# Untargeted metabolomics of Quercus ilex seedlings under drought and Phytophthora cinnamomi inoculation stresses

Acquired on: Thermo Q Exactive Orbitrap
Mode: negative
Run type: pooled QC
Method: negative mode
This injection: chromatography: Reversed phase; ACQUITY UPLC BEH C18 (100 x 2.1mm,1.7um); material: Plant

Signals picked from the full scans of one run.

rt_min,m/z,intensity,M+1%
3.01,830.097,1.0e6,48
3.02,680.101,2.9e6,59
3.02,156.067,2.9e6,10
3.02,550.031,1.7e6,54
3.02,782.060,1.7e6,80
3.02,198.077,3.6e6,10
3.02,672.104,8.6e5,60
3.03,100.933,2.1e6,-
3.03,609.125,9.0e5,35
3.03,783.569,7.7e5,19
3.04,309.119,4.0e6,14
3.05,610.060,5.4e6,61
3.06,399.150,8.4e5,14
3.06,123.045,8.9e5,-
3.07,463.109,9.4e5,19
3.08,318.098,9.7e5,18
3.08,611.066,2.4e6,60
3.08,100.933,2.2e6,-
3.09,393.050,4.9e6,16
3.09,671.096,1.4e6,74
3.09,331.103,7.8e5,14
3.09,881.193,3.2e6,47
3.10,78.959,3.7e6,-
3.11,830.096,1.3e6,80
3.12,391.030,8.6e6,39
3.12,323.134,3.4e6,12
3.12,487.109,2.9e6,22
3.12,401.109,1.9e6,20
3.12,881.045,1.3e6,38
3.12,87.009,7.8e5,-
3.13,483.078,2.6e6,24
3.14,514.038,1.2e6,54
3.16,116.928,9.3e6,-
3.16,218.103,2.5e6,9
3.16,100.933,2.0e6,-
3.17,576.127,4.2e6,61
3.17,748.109,2.6e6,79
3.17,497.130,1.9e6,24
3.17,335.134,1.5e6,16
3.18,469.005,5.2e6,23
3.19,405.049,4.4e6,18
3.19,117.056,3.0e6,-
3.19,475.033,2.0e6,45
3.20,536.070,2.2e6,60
3.22,533.070,1.1e6,24
3.22,751.151,1.0e7,44
3.22,116.928,8.8e6,-
3.22,610.059,1.4e6,58
3.22,849.128,1.3e6,42
3.23,117.056,7.4e6,6
3.23,184.061,9.1e5,-
3.24,561.065,3.5e6,21
3.24,117.056,7.8e6,6
3.24,327.051,3.6e6,19
3.24,509.093,1.5e6,26
3.24,531.075,1.0e6,22
3.25,633.073,4.6e6,30
3.25,451.124,2.5e6,27
3.25,316.033,2.2e6,32
3.25,279.108,1.4e6,15
3.25,834.110,8.2e5,103
3.27,662.042,2.4e6,26
3.27,652.023,1.4e6,27
3.28,613.053,7.2e6,64
3.28,601.054,4.0e6,68
3.28,659.060,9.2e5,75
3.28,405.082,1.0e6,23
3.29,651.521,1.9e6,34
3.29,662.543,1.4e6,15
3.30,891.133,1.1e6,93
3.31,617.068,1.5e6,60
3.32,881.193,3.5e6,48
3.32,467.119,1.7e6,25
3.33,78.959,3.2e6,-
3.33,204.030,2.0e6,12
3.33,221.947,8.1e5,-
3.34,620.072,9.6e5,56
3.35,211.061,9.1e5,10
3.36,112.982,2.0e6,-
3.36,584.626,1.1e6,43
3.36,78.959,3.0e6,-
3.36,100.933,1.9e6,-
3.37,353.087,2.0e6,16
3.38,593.130,4.8e6,32
3.38,754.091,8.8e5,-
3.38,355.067,8.4e5,-
3.39,475.033,2.0e6,39
3.39,951.074,7.8e5,45
3.39,366.083,1.8e6,18
3.39,419.098,1.1e6,24
3.40,606.161,8.7e5,26
3.40,279.108,3.0e6,15
3.41,116.928,6.8e6,-
3.43,145.050,1.4e6,7
3.44,100.933,1.9e6,-
3.44,465.104,1.0e6,19
3.45,664.070,3.5e6,69
3.45,599.116,2.0e6,41
3.46,183.030,1.1e6,10
3.46,203.056,1.2e6,13
3.46,676.052,8.9e5,-
3.47,125.024,1.6e6,-
3.47,89.024,1.4e6,-
3.48,100.933,1.8e6,-
3.48,708.078,7.9e5,55
3.48,433.077,2.4e6,24
3.48,479.083,2.0e6,21
3.48,327.051,1.5e6,16
3.48,437.108,9.6e5,-
3.49,463.088,1.9e6,27
3.49,531.054,8.2e5,20
3.49,315.072,7.7e5,-
3.49,509.093,1.4e6,26
3.50,514.038,4.2e6,49
3.50,745.140,1.4e6,38
3.50,561.065,9.5e5,-
3.51,754.091,9.0e5,87
3.51,686.065,8.0e5,59
3.51,746.094,4.6e6,78
3.51,881.193,2.8e6,-
3.51,620.072,8.8e5,66
3.52,343.103,9.6e5,17
3.53,169.014,3.4e6,9
3.53,203.082,3.3e6,13
3.53,271.070,9.7e5,16
3.53,429.103,2.2e6,22
3.53,112.982,2.0e6,-
3.53,383.098,1.2e6,23
3.53,652.133,1.2e6,65
3.53,173.009,8.7e5,-
3.54,181.051,3.0e6,10
3.54,125.024,1.9e6,-
3.54,419.119,9.8e5,19
3.55,100.933,2.2e6,-
3.57,355.067,8.9e5,16
3.57,255.051,7.7e5,-
3.57,613.112,4.0e6,33
3.57,691.128,3.9e6,32
3.57,645.122,3.8e6,36
3.57,575.119,3.0e6,-
3.58,863.205,3.3e6,52
3.58,89.024,1.4e6,-
3.58,695.070,1.4e6,44
3.58,707.161,1.2e6,42
3.59,137.024,6.3e6,-
3.59,112.982,1.9e6,-
3.59,451.124,2.2e6,26
3.60,576.126,5.1e6,74
3.60,417.104,8.3e5,-
3.60,663.135,9.6e5,60
3.60,725.208,7.7e5,42
3.61,137.024,8.0e6,8
3.61,100.933,1.7e6,-
3.61,528.036,1.3e6,53
3.61,319.085,1.1e6,14
3.61,571.130,8.0e5,26
3.61,383.038,3.7e6,12
3.61,353.049,1.4e6,14
3.62,963.175,1.6e6,47
3.63,751.151,2.5e6,39
3.63,728.156,1.1e6,-
3.63,359.098,9.4e5,-
3.63,933.064,3.8e6,96
3.63,664.071,3.3e6,71
3.63,587.057,1.5e6,75
3.63,183.066,1.4e6,9
3.64,624.075,1.9e6,73
3.64,371.098,1.2e6,19
3.64,739.188,1.1e6,37
3.66,652.058,1.5e6,70
3.66,614.060,1.4e6,68
3.66,183.030,8.0e5,-
3.66,584.125,2.0e6,65
3.67,161.082,9.2e6,-
3.67,720.159,5.6e6,82
3.69,164.957,2.8e6,-
3.69,401.109,1.7e6,17
3.69,721.140,1.6e6,48
3.70,174.956,1.5e6,-
3.70,725.172,4.3e6,37
3.70,309.119,3.2e6,14
3.70,393.049,1.6e6,16
3.70,389.088,9.9e5,25
3.71,633.073,4.3e6,32
3.71,881.193,1.6e6,-
3.71,316.033,1.6e6,39
3.71,864.190,1.0e6,105
3.71,222.077,8.4e5,-
3.72,241.072,1.4e6,12
3.72,481.135,9.0e5,25
3.72,611.067,9.0e5,48
3.72,189.077,8.5e5,-
3.72,508.101,7.7e5,64
3.72,723.156,2.2e6,41
3.73,210.041,1.4e6,11
3.73,305.066,8.3e5,14
3.73,728.658,7.9e5,52
3.73,591.114,4.5e6,36
3.73,395.192,3.0e6,18
3.73,112.982,1.7e6,-
